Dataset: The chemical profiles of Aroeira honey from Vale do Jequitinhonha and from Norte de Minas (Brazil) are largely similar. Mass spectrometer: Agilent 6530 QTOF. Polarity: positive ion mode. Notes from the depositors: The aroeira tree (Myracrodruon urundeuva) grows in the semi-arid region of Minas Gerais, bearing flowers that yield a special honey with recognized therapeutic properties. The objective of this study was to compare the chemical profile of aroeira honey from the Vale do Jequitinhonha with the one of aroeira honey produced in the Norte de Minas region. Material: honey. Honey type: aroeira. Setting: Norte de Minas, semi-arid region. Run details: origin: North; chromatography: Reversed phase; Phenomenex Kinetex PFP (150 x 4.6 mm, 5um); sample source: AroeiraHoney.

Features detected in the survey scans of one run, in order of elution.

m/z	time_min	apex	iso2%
209.079	9.61	1.2e3	-
393.211	9.61	1.1e3	-
548.209	9.61	1.1e3	-
122.053	9.61	9.9e2	-
123.081	9.62	2.4e3	-
381.145	9.62	2.1e3	-
304.193	9.62	1.4e3	-
128.049	9.62	1.3e3	-
122.968	9.62	1.1e3	-
137.060	9.62	1.1e3	-
394.140	9.63	1.9e3	-
128.051	9.63	1.6e3	-
347.124	9.63	1.5e3	-
260.092	9.63	3.4e3	-
361.125	9.63	1.6e3	-
118.066	9.63	1.1e3	-
134.942	9.63	1.0e3	-
173.107	9.64	2.7e3	-
409.184	9.64	2.2e3	-
132.045	9.64	9.9e2	-
345.152	9.65	2.7e3	-
319.174	9.65	2.5e3	-
158.097	9.65	1.7e3	-
214.179	9.65	1.4e3	-
293.100	9.65	1.3e3	-
353.302	9.65	1.2e3	-
149.094	9.65	9.8e2	-
145.178	9.66	3.5e3	-
158.154	9.67	1.6e3	-
167.035	9.67	1.3e3	-
111.044	9.67	1.2e3	-
350.110	9.67	1.2e3	-
166.088	9.67	1.1e3	-
347.086	9.68	2.1e3	-
122.069	9.68	2.0e3	-
267.113	9.68	1.9e3	-
245.130	9.68	1.7e3	-
261.123	9.68	1.5e3	-
171.093	9.68	1.4e3	-
155.107	9.69	3.7e3	-
109.101	9.69	2.8e3	-
241.944	9.69	2.5e3	-
276.182	9.69	2.2e3	-
113.060	9.69	1.1e3	-
489.196	9.69	1.1e3	-
334.223	9.69	3.3e3	-
195.066	9.69	1.9e3	-
171.091	9.69	1.6e3	-
549.213	9.69	1.3e3	-
399.128	9.69	1.1e3	-
350.257	9.70	1.2e3	-
163.039	9.72	2.2e3	-
367.129	9.73	1.6e3	-
333.154	9.74	2.1e3	-
347.126	9.74	1.4e3	-
118.918	9.74	2.7e3	-
209.114	9.74	1.9e3	-
307.144	9.74	1.1e3	-
209.117	9.75	2.1e3	-
316.144	9.75	2.1e3	-
289.124	9.75	1.3e3	-
261.129	9.75	1.2e3	-
363.197	9.75	1.2e3	-
124.991	9.75	1.0e3	-
331.129	9.76	2.2e3	-
303.137	9.76	1.4e3	-
513.159	9.77	3.2e3	-
345.152	9.77	2.3e3	-
305.138	9.77	2.1e3	-
244.942	9.77	1.8e3	-
271.086	9.77	1.4e3	-
160.076	9.77	1.2e3	-
211.131	9.78	1.4e3	-
361.144	9.78	1.3e3	-
242.154	9.79	3.6e3	-
112.954	9.79	1.6e3	-
533.220	9.79	1.2e3	-
253.104	9.80	2.2e3	-
265.143	9.80	1.6e3	-
111.088	9.80	1.3e3	-
407.180	9.80	1.3e3	-
109.072	9.80	1.2e3	-
153.131	9.80	1.1e3	-
415.255	9.81	2.7e3	-
432.280	9.81	2.1e3	-
279.158	9.81	1.7e3	-
113.060	9.81	1.1e3	-
167.107	9.81	1.0e3	-
367.077	9.82	3.9e3	-
195.094	9.82	3.0e3	-
293.103	9.82	2.3e3	-
151.076	9.82	1.1e3	-
367.134	9.82	1.1e3	-
225.106	9.83	1.4e3	-
334.151	9.83	1.3e3	-
174.993	9.83	1.1e3	-
145.049	9.83	1.0e3	-
347.083	9.84	2.6e3	-
265.024	9.84	1.7e3	-
167.069	9.84	1.6e3	-
123.080	9.84	1.5e3	-
213.106	9.84	1.1e3	-
229.098	9.85	2.4e3	-
109.029	9.85	1.8e3	-
439.154	9.85	1.1e3	-
181.124	9.85	2.0e3	-
324.135	9.85	1.9e3	-
331.134	9.85	1.4e3	-
261.126	9.85	1.3e3	-
163.112	9.85	1.3e3	-
216.980	9.85	1.2e3	-
137.061	9.85	1.0e3	-
128.071	9.86	2.3e3	-
469.169	9.86	1.5e3	-
121.099	9.86	1.3e3	-
110.071	9.86	1.3e3	-
357.152	9.87	3.7e3	-
493.199	9.87	2.2e3	-
221.115	9.87	1.5e3	-
265.027	9.87	1.3e3	-
273.186	9.87	1.2e3	-
943.992	9.87	1.1e3	-
107.047	9.87	1.0e3	-
458.200	9.88	1.4e3	-
355.170	9.88	1.3e3	-
363.110	9.88	1.2e3	-
152.983	9.88	1.2e3	-
303.142	9.89	2.0e3	-
285.160	9.89	1.4e3	-
336.107	9.89	1.3e3	-
153.091	9.89	1.3e3	-
451.216	9.90	2.7e3	-
227.120	9.90	2.1e3	-
167.033	9.90	1.1e3	-
477.822	9.90	1.1e3	-
146.062	9.90	1.0e3	-
361.115	9.90	1.2e3	-
136.112	9.90	9.9e2	-
172.039	9.91	1.5e3	-
149.096	9.93	2.9e3	-
323.088	9.93	2.2e3	-
149.058	9.93	1.7e3	-
315.154	9.93	1.3e3	-
450.248	9.93	1.2e3	-
207.032	9.93	1.1e3	-
313.178	9.93	1.0e3	-
128.109	9.93	9.9e2	-
131.086	9.94	2.7e3	-
269.101	9.94	2.4e3	-
191.107	9.94	2.3e3	-
141.054	9.94	2.2e3	-
119.086	9.94	1.3e3	-
167.108	9.94	1.3e3	-
125.060	9.94	1.2e3	-
499.141	9.95	3.1e3	-
348.111	9.95	1.2e3	-
318.154	9.95	1.1e3	-
183.103	9.95	1.0e3	-
304.176	9.96	4.1e3	-
135.044	9.96	3.5e3	-
105.070	9.96	1.9e3	-
352.210	9.96	1.5e3	-
210.116	9.96	1.3e3	-
355.196	9.96	1.3e3	-
304.137	9.96	9.8e2	-
333.151	9.96	2.0e3	-
297.098	9.96	1.4e3	-
489.195	9.96	1.4e3	-
245.077	9.96	1.2e3	-
116.070	9.96	1.1e3	-
142.123	9.97	2.5e3	-
284.111	9.97	1.6e3	-
253.103	9.97	1.3e3	-
351.174	9.97	1.0e3	-
136.077	9.97	9.8e2	-
134.892	9.98	1.2e3	-
289.127	9.98	1.0e3	-
335.097	9.98	9.9e2	-
309.123	9.99	1.9e3	-
125.095	9.99	1.7e3	-
186.149	9.99	1.4e3	-
360.107	9.99	1.1e3	-
344.149	9.99	1.1e3	-
317.158	10.00	1.7e3	-
160.075	10.00	1.4e3	-
369.155	10.00	1.1e3	-
325.126	10.01	3.5e3	-
159.067	10.01	2.1e3	-
149.057	10.01	1.5e3	-
158.097	10.01	1.4e3	-
261.045	10.01	9.9e2	-
158.060	10.01	3.6e3	-
307.147	10.01	1.8e3	-
170.996	10.01	1.5e3	-
289.166	10.02	1.4e3	-
152.978	10.02	1.0e3	-
330.134	10.03	1.4e3	-
201.123	10.03	1.3e3	-
150.126	10.03	1.3e3	-
346.153	10.05	1.1e3	-
